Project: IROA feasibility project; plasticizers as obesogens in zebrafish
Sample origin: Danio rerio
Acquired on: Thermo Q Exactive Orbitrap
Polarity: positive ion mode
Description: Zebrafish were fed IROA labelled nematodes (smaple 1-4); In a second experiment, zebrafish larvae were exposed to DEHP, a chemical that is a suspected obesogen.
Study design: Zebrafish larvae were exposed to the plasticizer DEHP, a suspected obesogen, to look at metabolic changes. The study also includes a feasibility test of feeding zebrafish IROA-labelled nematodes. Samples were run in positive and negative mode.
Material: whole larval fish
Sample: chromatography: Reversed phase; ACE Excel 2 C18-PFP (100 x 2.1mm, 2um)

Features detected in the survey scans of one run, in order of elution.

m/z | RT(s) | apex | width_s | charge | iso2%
272.221 | 696 | 4.1e4 | 2 | - | -
89.507 | 697 | 1.1e5 | 1 | - | -
99.055 | 697 | 1.7e5 | 300 | - | -
83.517 | 697 | 4.2e4 | 1 | - | -
193.974 | 698 | 5.2e4 | 65 | - | -
184.986 | 698 | 4.0e4 | 119 | - | -
137.132 | 698 | 1.3e5 | 3 | 1 | -
106.029 | 698 | 3.9e4 | 46 | - | -
89.507 | 699 | 1.1e5 | 4 | - | -
145.122 | 699 | 7.7e4 | 3 | - | -
289.237 | 699 | 8.6e4 | 3 | 1 | -
73.065 | 699 | 5.4e4 | 3 | - | -
165.091 | 699 | 3.5e4 | 4 | - | -
348.274 | 699 | 3.5e4 | 3 | - | -
169.122 | 699 | 5.8e4 | 8 | - | -
90.507 | 699 | 4.9e4 | 7 | - | -
205.614 | 700 | 2.4e5 | 4 | 2 | -
255.158 | 700 | 1.2e5 | 2 | 1 | -
272.185 | 700 | 5.0e4 | 3 | - | -
83.517 | 700 | 4.6e4 | 10 | - | -
241.203 | 700 | 3.6e4 | 35 | - | -
313.236 | 700 | 2.9e5 | 4 | 1 | -
353.228 | 700 | 3.0e5 | 4 | 1 | -
79.018 | 700 | 2.4e5 | 9 | - | -
123.049 | 701 | 1.0e5 | 85 | - | -
185.114 | 701 | 6.0e4 | 64 | - | -
396.273 | 701 | 4.1e4 | 3 | - | -
343.226 | 701 | 3.9e4 | 2 | - | -
361.236 | 701 | 3.7e4 | 2 | - | -
348.201 | 701 | 1.5e5 | 2 | 1 | -
353.156 | 701 | 7.3e4 | 3 | 1 | -
113.059 | 701 | 6.4e4 | 3 | - | -
225.147 | 702 | 1.5e5 | 3 | 1 | -
82.022 | 702 | 1.1e5 | 12 | - | -
244.226 | 703 | 4.0e4 | 3 | - | -
102.064 | 703 | 3.9e4 | 1 | - | -
88.076 | 703 | 2.0e5 | 158 | - | -
90.506 | 704 | 4.6e4 | 5 | - | -
155.106 | 704 | 1.2e5 | 4 | 1 | -
109.101 | 705 | 4.7e4 | 5 | - | -
247.130 | 705 | 4.8e4 | 3 | - | -
79.018 | 705 | 2.0e5 | 3 | - | -
90.548 | 706 | 3.8e4 | 35 | - | -
90.507 | 706 | 5.1e4 | 30 | - | -
213.148 | 707 | 1.0e5 | 3 | 1 | -
295.191 | 707 | 7.7e4 | 3 | 1 | -
102.006 | 707 | 6.5e4 | 17 | - | -
89.507 | 708 | 1.1e5 | 6 | - | -
287.148 | 709 | 5.0e4 | 2 | - | -
265.178 | 709 | 3.7e4 | 3 | - | -
304.175 | 709 | 3.0e5 | 2 | - | -
113.059 | 709 | 2.0e5 | 3 | 1 | -
837.256 | 709 | 5.5e4 | 2 | 1 | 13
299.185 | 709 | 4.2e4 | 3 | - | -
79.018 | 710 | 2.0e5 | 4 | - | -
172.169 | 711 | 6.6e4 | 3 | - | -
209.154 | 712 | 1.3e5 | 3 | 1 | -
317.150 | 713 | 1.6e5 | 2 | 1 | -
261.087 | 713 | 6.7e4 | 3 | - | -
188.061 | 714 | 6.7e4 | 3 | 2 | -
176.554 | 714 | 3.7e4 | 3 | - | -
79.018 | 714 | 1.9e5 | 2 | - | -
82.022 | 715 | 1.0e5 | 4 | - | -
102.062 | 715 | 6.1e4 | 7 | - | -
482.370 | 715 | 2.1e5 | 5 | 1 | 6
89.507 | 715 | 1.0e5 | 3 | - | -
186.185 | 715 | 6.0e4 | 3 | - | -
465.340 | 715 | 5.3e4 | 5 | 1 | -
171.138 | 716 | 1.3e5 | 4 | 1 | -
487.322 | 717 | 4.5e4 | 4 | 1 | -
134.044 | 717 | 3.6e4 | 3 | - | -
157.122 | 718 | 1.1e5 | 3 | 1 | -
139.111 | 719 | 8.9e4 | 3 | - | -
97.076 | 719 | 1.0e5 | 201 | - | -
169.159 | 719 | 7.0e4 | 3 | - | -
79.018 | 720 | 1.9e5 | 10 | - | -
89.507 | 720 | 9.8e4 | 4 | - | -
229.179 | 720 | 4.6e4 | 2 | - | -
102.007 | 721 | 6.4e4 | 20 | - | -
255.158 | 721 | 6.7e4 | 3 | - | -
259.190 | 721 | 5.6e4 | 2 | - | -
293.173 | 721 | 5.1e4 | 3 | 1 | -
367.332 | 723 | 7.9e4 | 2 | 1 | -
389.313 | 723 | 4.4e4 | 2 | 1 | -
172.169 | 724 | 1.3e5 | 3 | 1 | -
185.153 | 726 | 5.3e4 | 6 | - | -
89.507 | 726 | 9.7e4 | 7 | - | -
209.190 | 726 | 7.9e4 | 5 | 1 | -
183.138 | 726 | 4.5e4 | 11 | - | -
79.018 | 726 | 1.8e5 | 2 | - | -
219.138 | 727 | 6.5e4 | 3 | 1 | -
179.106 | 727 | 3.6e4 | 3 | - | -
199.093 | 727 | 7.6e4 | 3 | 2 | -
181.086 | 727 | 6.6e4 | 3 | - | -
203.107 | 727 | 1.9e5 | 3 | 1 | -
79.018 | 727 | 1.9e5 | 3 | - | -
219.606 | 727 | 1.0e5 | 3 | 2 | -
262.143 | 728 | 2.9e5 | 2 | 1 | -
328.212 | 728 | 8.1e4 | 3 | 1 | -
161.096 | 728 | 6.6e4 | 3 | - | -
92.522 | 728 | 1.3e5 | 10 | - | -
102.063 | 729 | 3.8e4 | 3 | - | -
89.507 | 729 | 9.3e4 | 3 | - | -
253.179 | 729 | 3.6e4 | 5 | - | -
333.166 | 731 | 1.6e5 | 3 | 1 | -
216.096 | 731 | 8.5e4 | 2 | 2 | -
293.174 | 731 | 4.9e4 | 6 | - | -
89.507 | 732 | 8.2e4 | 3 | - | -
209.154 | 732 | 2.5e5 | 4 | 1 | -
317.279 | 732 | 5.5e4 | 3 | - | -
153.127 | 732 | 5.1e4 | 3 | - | -
135.080 | 733 | 1.0e5 | 8 | - | -
309.169 | 734 | 9.3e4 | 3 | 1 | -
324.274 | 734 | 3.6e4 | 2 | - | -
301.284 | 734 | 3.5e4 | 2 | - | -
79.018 | 734 | 2.1e5 | 5 | - | -
227.200 | 734 | 8.0e4 | 2 | 1 | -
263.221 | 735 | 4.3e4 | 2 | 1 | -
280.247 | 735 | 4.4e4 | 2 | - | -
285.205 | 735 | 6.6e4 | 5 | 1 | -
92.522 | 735 | 1.1e5 | 36 | - | -
90.507 | 736 | 5.0e4 | 1 | - | -
373.294 | 736 | 4.4e4 | 2 | 1 | -
241.178 | 736 | 3.9e4 | 3 | - | -
90.507 | 737 | 4.7e4 | 3 | - | -
89.507 | 737 | 8.7e4 | 3 | - | -
295.190 | 738 | 6.7e4 | 3 | 1 | -
288.289 | 738 | 4.2e4 | 3 | - | -
540.411 | 739 | 1.8e5 | 5 | 1 | 6
318.300 | 739 | 1.2e5 | 3 | 1 | -
523.385 | 739 | 4.3e4 | 5 | 1 | -
89.507 | 740 | 8.3e4 | 1 | - | -
90.507 | 740 | 4.4e4 | 2 | - | -
345.228 | 740 | 3.8e4 | 2 | - | -
413.288 | 741 | 1.2e5 | 2 | 1 | -
373.293 | 741 | 8.0e4 | 2 | 1 | -
391.306 | 741 | 5.6e4 | 2 | 1 | -
355.283 | 741 | 4.1e4 | 2 | - | -
171.138 | 741 | 1.9e5 | 6 | 1 | -
277.178 | 741 | 6.8e4 | 4 | 1 | -
89.507 | 741 | 7.9e4 | 1 | - | -
255.195 | 742 | 8.3e4 | 4 | 1 | -
183.174 | 742 | 5.2e4 | 7 | - | -
153.091 | 742 | 4.4e4 | 4 | - | -
114.017 | 742 | 4.3e4 | 120 | - | -
83.517 | 742 | 3.8e4 | 22 | - | -
111.117 | 742 | 1.2e5 | 3 | 1 | -
239.162 | 742 | 4.7e4 | 3 | - | -
331.002 | 743 | 8.1e4 | 3 | 1 | 12
348.989 | 743 | 5.1e4 | 3 | - | -
90.507 | 743 | 3.8e4 | 1 | - | -
327.006 | 743 | 2.5e5 | 3 | 1 | 101
290.269 | 743 | 6.9e4 | 3 | 1 | -
350.987 | 743 | 5.2e4 | 3 | - | -
186.221 | 743 | 1.6e5 | 3 | 1 | -
94.065 | 744 | 4.2e4 | 64 | - | -
90.507 | 744 | 4.4e4 | 3 | - | -
95.061 | 745 | 6.0e4 | 109 | - | -
245.077 | 745 | 2.5e5 | 3 | 1 | -
149.023 | 745 | 1.6e5 | 3 | 1 | -
163.133 | 746 | 1.8e5 | 3 | 1 | -
359.239 | 746 | 1.4e5 | 3 | 1 | -
103.075 | 746 | 6.8e4 | 3 | - | -
89.507 | 747 | 8.1e4 | 4 | - | -
191.143 | 747 | 1.9e5 | 3 | 1 | -
213.148 | 747 | 1.2e5 | 3 | 1 | -
195.137 | 748 | 6.9e4 | 3 | - | -
89.507 | 749 | 7.6e4 | 2 | - | -
79.018 | 749 | 1.7e5 | 4 | - | -
376.201 | 750 | 1.8e5 | 4 | - | -
108.056 | 750 | 4.9e4 | 61 | - | -
273.206 | 750 | 4.5e4 | 3 | - | -
377.204 | 751 | 4.8e4 | 4 | - | -
311.185 | 751 | 1.2e5 | 2 | 1 | -
288.253 | 751 | 4.3e4 | 2 | 1 | -
310.234 | 751 | 3.7e4 | 2 | - | -
90.507 | 751 | 4.3e4 | 7 | - | -
211.169 | 752 | 3.9e4 | 8 | - | -
228.120 | 753 | 2.3e5 | 2 | 2 | -
414.214 | 753 | 1.2e5 | 2 | 1 | 10
405.286 | 753 | 9.2e4 | 3 | 1 | -
434.310 | 753 | 8.7e4 | 2 | 1 | -
768.541 | 753 | 8.7e4 | 2 | 1 | -
423.296 | 753 | 8.2e4 | 3 | 1 | -
773.497 | 753 | 7.3e4 | 2 | 1 | -
751.512 | 753 | 4.6e4 | 2 | 1 | -
419.302 | 753 | 9.0e4 | 2 | 1 | -
108.536 | 753 | 4.5e4 | 3 | - | -
96.055 | 754 | 3.6e4 | 43 | - | -
243.195 | 754 | 4.4e4 | 2 | - | -
90.507 | 754 | 4.6e4 | 2 | - | -
113.071 | 754 | 4.0e4 | 92 | - | -
200.201 | 755 | 2.0e5 | 5 | 1 | -
169.093 | 755 | 4.1e4 | 3 | - | -
193.122 | 755 | 1.2e5 | 3 | 1 | -
217.180 | 755 | 9.7e4 | 3 | 1 | -
89.507 | 755 | 7.5e4 | 2 | - | -
134.071 | 756 | 6.0e4 | 66 | - | -
244.263 | 756 | 1.3e5 | 3 | 1 | -
181.122 | 756 | 9.3e4 | 3 | - | -
241.142 | 756 | 7.1e4 | 3 | 1 | -
90.507 | 757 | 4.0e4 | 3 | - | -
89.507 | 757 | 6.8e4 | 2 | - | -
310.257 | 757 | 4.3e4 | 3 | - | -
235.132 | 757 | 4.2e4 | 17 | - | -
79.018 | 758 | 1.5e5 | 4 | - | -
257.211 | 758 | 5.4e4 | 3 | - | -
279.193 | 758 | 4.8e4 | 4 | - | -
239.201 | 758 | 3.6e4 | 5 | - | -
357.120 | 758 | 5.9e4 | 3 | 1 | -
202.086 | 759 | 1.0e5 | 3 | 1 | -
364.224 | 759 | 7.2e4 | 2 | 1 | -
272.257 | 759 | 2.4e5 | 3 | 1 | -
598.451 | 759 | 1.0e5 | 5 | 1 | 10
293.153 | 759 | 4.5e4 | 3 | - | -
102.061 | 759 | 3.7e4 | 18 | - | -
85.101 | 760 | 5.8e4 | 3 | - | -
217.104 | 761 | 5.6e4 | 3 | 2 | -
239.127 | 761 | 4.6e4 | 3 | - | -
335.183 | 761 | 4.2e4 | 2 | - | -
288.288 | 761 | 9.2e4 | 3 | 1 | -
200.201 | 761 | 8.8e4 | 5 | 1 | -
330.227 | 761 | 8.6e4 | 2 | 1 | -
335.218 | 762 | 1.2e5 | 4 | 1 | -
313.236 | 762 | 7.3e4 | 4 | 1 | -
122.071 | 762 | 4.7e4 | 79 | - | -
302.135 | 762 | 2.8e5 | 3 | 1 | -
120.081 | 762 | 1.5e5 | 2 | 1 | -
224.092 | 762 | 5.6e4 | 3 | - | -
89.507 | 763 | 7.0e4 | 3 | - | -
219.195 | 763 | 1.0e5 | 3 | 1 | -
299.258 | 763 | 7.5e4 | 3 | 1 | -
236.222 | 763 | 6.9e4 | 3 | 1 | -
317.268 | 763 | 4.0e4 | 3 | - | -
79.018 | 764 | 1.3e5 | 3 | - | -
82.537 | 764 | 1.3e5 | 43 | - | -
200.237 | 765 | 6.7e4 | 3 | 1 | -
244.226 | 765 | 5.0e4 | 3 | - | -
186.185 | 766 | 6.2e4 | 3 | - | -
221.117 | 766 | 3.6e4 | 2 | - | -
187.585 | 766 | 4.4e4 | 2 | - | -
339.154 | 766 | 4.3e4 | 3 | 1 | -
196.591 | 766 | 8.3e4 | 2 | 2 | -
225.148 | 766 | 7.6e4 | 3 | 1 | -
415.212 | 767 | 1.2e5 | 3 | 1 | -
460.269 | 767 | 5.8e4 | 3 | 1 | -
437.193 | 767 | 2.4e5 | 3 | 1 | 5
432.237 | 767 | 7.1e4 | 3 | 1 | -
453.168 | 767 | 6.1e4 | 3 | 1 | -
334.294 | 767 | 4.4e4 | 3 | 1 | -
299.257 | 768 | 1.4e5 | 2 | 1 | -
281.247 | 768 | 1.4e5 | 3 | 1 | -
171.138 | 768 | 1.2e5 | 3 | 1 | -
153.127 | 768 | 6.7e4 | 3 | - | -
339.250 | 768 | 6.6e4 | 3 | 1 | -
131.534 | 768 | 6.4e4 | 4 | - | -
332.119 | 768 | 1.2e5 | 3 | 1 | 16
297.082 | 768 | 1.8e5 | 3 | 1 | 16
223.063 | 768 | 1.5e5 | 3 | - | -
197.537 | 768 | 9.3e4 | 3 | 2 | -
315.092 | 768 | 5.6e4 | 3 | 1 | -
367.172 | 768 | 4.4e4 | 3 | - | -
219.174 | 768 | 1.2e5 | 3 | 1 | -
89.507 | 769 | 6.6e4 | 3 | - | -
79.018 | 770 | 1.3e5 | 4 | - | -
353.146 | 770 | 4.5e4 | 15 | - | -
89.507 | 771 | 6.4e4 | 2 | - | -
183.174 | 772 | 4.8e4 | 7 | - | -
70.013 | 772 | 1.6e5 | 37 | - | -
205.158 | 772 | 3.6e4 | 34 | - | -
227.201 | 772 | 1.7e5 | 3 | 1 | -
249.182 | 772 | 1.4e5 | 3 | 1 | -
244.226 | 772 | 4.9e4 | 2 | - | -
79.018 | 772 | 1.2e5 | 5 | - | -
200.201 | 773 | 1.2e5 | 3 | 1 | -
249.109 | 773 | 8.1e4 | 3 | 1 | -
227.128 | 773 | 1.2e5 | 3 | 1 | -
227.164 | 773 | 1.1e5 | 3 | 1 | -
209.154 | 773 | 5.1e4 | 3 | - | -
338.289 | 773 | 4.5e4 | 3 | 1 | -
251.164 | 774 | 2.2e5 | 3 | 1 | -
288.289 | 775 | 5.8e4 | 3 | 1 | -
231.158 | 775 | 5.6e4 | 3 | - | -
253.140 | 775 | 4.7e4 | 3 | - | -
294.263 | 775 | 1.2e5 | 2 | 1 | -
299.219 | 775 | 1.2e5 | 2 | 1 | -
277.237 | 775 | 1.1e5 | 2 | 1 | -
89.507 | 775 | 6.1e4 | 2 | - | -
528.412 | 776 | 6.3e4 | 5 | 1 | -
323.220 | 776 | 6.6e4 | 3 | 1 | -
526.293 | 776 | 4.0e4 | 2 | 1 | -
265.180 | 778 | 9.5e4 | 3 | 1 | -
89.507 | 778 | 6.7e4 | 5 | - | -
141.072 | 778 | 4.8e4 | 64 | - | -
317.268 | 778 | 2.4e5 | 3 | 1 | -
258.279 | 778 | 1.5e5 | 3 | 1 | -
334.294 | 778 | 1.4e5 | 3 | 1 | -
263.237 | 778 | 6.7e4 | 3 | 1 | -
223.169 | 778 | 4.7e4 | 33 | - | -
339.250 | 778 | 2.9e5 | 3 | 1 | -
219.137 | 778 | 1.6e5 | 3 | 2 | -
185.153 | 778 | 8.0e4 | 12 | - | -
656.490 | 778 | 4.3e4 | 5 | 1 | -
484.385 | 779 | 1.1e5 | 9 | 1 | -
233.210 | 779 | 2.7e5 | 3 | 1 | -
250.238 | 779 | 7.9e4 | 3 | 1 | -
200.201 | 779 | 4.1e4 | 4 | - | -
241.107 | 780 | 7.3e4 | 2 | 1 | -
215.163 | 780 | 5.6e4 | 3 | - | -
127.112 | 780 | 4.1e4 | 3 | - | -
233.190 | 780 | 1.1e5 | 3 | 1 | -
79.018 | 781 | 1.1e5 | 6 | - | -
440.357 | 781 | 1.7e5 | 9 | 1 | 5
227.200 | 781 | 7.2e4 | 3 | - | -
90.507 | 781 | 4.6e4 | 33 | - | -
104.107 | 782 | 6.2e4 | 3 | - | -
378.212 | 782 | 5.1e4 | 3 | - | -
85.076 | 782 | 4.2e4 | 1 | - | -
256.263 | 782 | 4.6e4 | 4 | 1 | -
568.339 | 782 | 4.5e4 | 3 | 1 | -
281.173 | 783 | 5.6e4 | 3 | 1 | -
307.188 | 784 | 5.7e4 | 27 | - | -
401.287 | 784 | 6.7e4 | 9 | 1 | -
379.305 | 784 | 5.3e4 | 5 | 1 | -
396.332 | 784 | 2.2e5 | 9 | 1 | 5
197.190 | 784 | 6.4e4 | 11 | 1 | -
457.202 | 784 | 3.9e4 | 3 | - | -
247.226 | 785 | 4.4e4 | 4 | - | -
179.106 | 786 | 2.9e5 | 3 | 1 | -
252.195 | 786 | 4.9e4 | 3 | - | -
79.018 | 787 | 1.1e5 | 3 | - | -
352.304 | 788 | 2.8e5 | 6 | 1 | 3
335.278 | 788 | 1.4e5 | 6 | 1 | -
357.260 | 788 | 1.1e5 | 6 | 1 | -
141.091 | 788 | 5.5e4 | 4 | - | -
255.231 | 788 | 3.6e4 | 5 | - | -
196.151 | 788 | 3.0e5 | 3 | - | -
317.171 | 788 | 1.2e5 | 3 | 1 | -
82.022 | 788 | 4.2e4 | 12 | - | -
217.122 | 789 | 1.0e5 | 5 | 1 | -
197.154 | 789 | 1.7e5 | 3 | 1 | -
214.253 | 789 | 1.2e5 | 4 | 1 | -
484.385 | 789 | 6.0e4 | 3 | 1 | -
89.507 | 790 | 6.5e4 | 9 | - | -
313.235 | 790 | 1.9e5 | 10 | 1 | -
291.252 | 790 | 1.9e5 | 6 | 1 | -
308.279 | 790 | 2.3e5 | 6 | 1 | -
163.075 | 792 | 5.4e4 | 3 | - | -
221.117 | 792 | 4.9e4 | 3 | - | -
105.033 | 792 | 4.4e4 | 3 | - | -
440.357 | 793 | 9.9e4 | 4 | 1 | -
253.179 | 793 | 8.1e4 | 3 | 1 | -
79.018 | 793 | 9.5e4 | 1 | - | -
89.507 | 794 | 5.6e4 | 1 | - | -
269.209 | 794 | 1.5e5 | 10 | 1 | -
264.253 | 794 | 4.3e4 | 5 | - | -
247.226 | 794 | 1.1e5 | 5 | 1 | -
200.101 | 794 | 3.5e4 | 2 | - | -
79.018 | 795 | 1.1e5 | 2 | - | -
107.049 | 795 | 8.1e4 | 3 | - | -
205.122 | 795 | 7.7e4 | 2 | - | -
149.059 | 795 | 7.6e4 | 2 | - | -
396.332 | 796 | 1.5e5 | 3 | 1 | -
115.075 | 796 | 8.4e4 | 3 | - | -
89.507 | 796 | 5.2e4 | 3 | - | -
401.287 | 796 | 4.4e4 | 3 | - | -
90.507 | 796 | 4.2e4 | 6 | - | -
714.536 | 796 | 3.9e4 | 5 | 1 | -
193.122 | 796 | 4.9e4 | 3 | - | -
259.190 | 798 | 7.6e4 | 3 | 1 | -
129.055 | 798 | 4.1e4 | 2 | - | -
147.065 | 798 | 3.7e4 | 3 | - | -
79.018 | 798 | 9.2e4 | 3 | - | -
315.195 | 798 | 4.1e4 | 3 | 1 | -
367.172 | 798 | 3.7e4 | 3 | - | -
255.231 | 799 | 4.7e4 | 3 | 1 | -
352.304 | 799 | 1.5e5 | 4 | 1 | -
335.278 | 800 | 8.2e4 | 3 | 1 | -
89.506 | 800 | 4.8e4 | 2 | - | -
357.260 | 800 | 6.5e4 | 4 | - | -
221.117 | 801 | 1.1e5 | 3 | 1 | -
129.070 | 801 | 4.0e4 | 3 | - | -
89.507 | 801 | 5.4e4 | 1 | - | -
193.122 | 801 | 4.4e4 | 3 | - | -
383.168 | 801 | 1.7e5 | 3 | 1 | -
378.212 | 802 | 6.4e4 | 3 | 1 | -
291.252 | 802 | 1.1e5 | 4 | 1 | -
79.018 | 802 | 9.3e4 | 4 | - | -
308.279 | 803 | 1.4e5 | 4 | 1 | -
313.235 | 803 | 1.1e5 | 5 | 1 | -
89.507 | 803 | 4.9e4 | 2 | - | -
267.171 | 803 | 2.0e5 | 2 | 1 | -
289.154 | 803 | 4.0e4 | 3 | - | -
440.357 | 804 | 4.5e4 | 3 | 1 | -
90.507 | 804 | 3.7e4 | 4 | - | -
149.059 | 804 | 7.9e4 | 3 | 1 | -
121.028 | 804 | 4.3e4 | 3 | - | -
178.568 | 804 | 1.1e5 | 3 | 2 | -
89.507 | 804 | 4.9e4 | 2 | - | -
79.018 | 805 | 8.9e4 | 4 | - | -
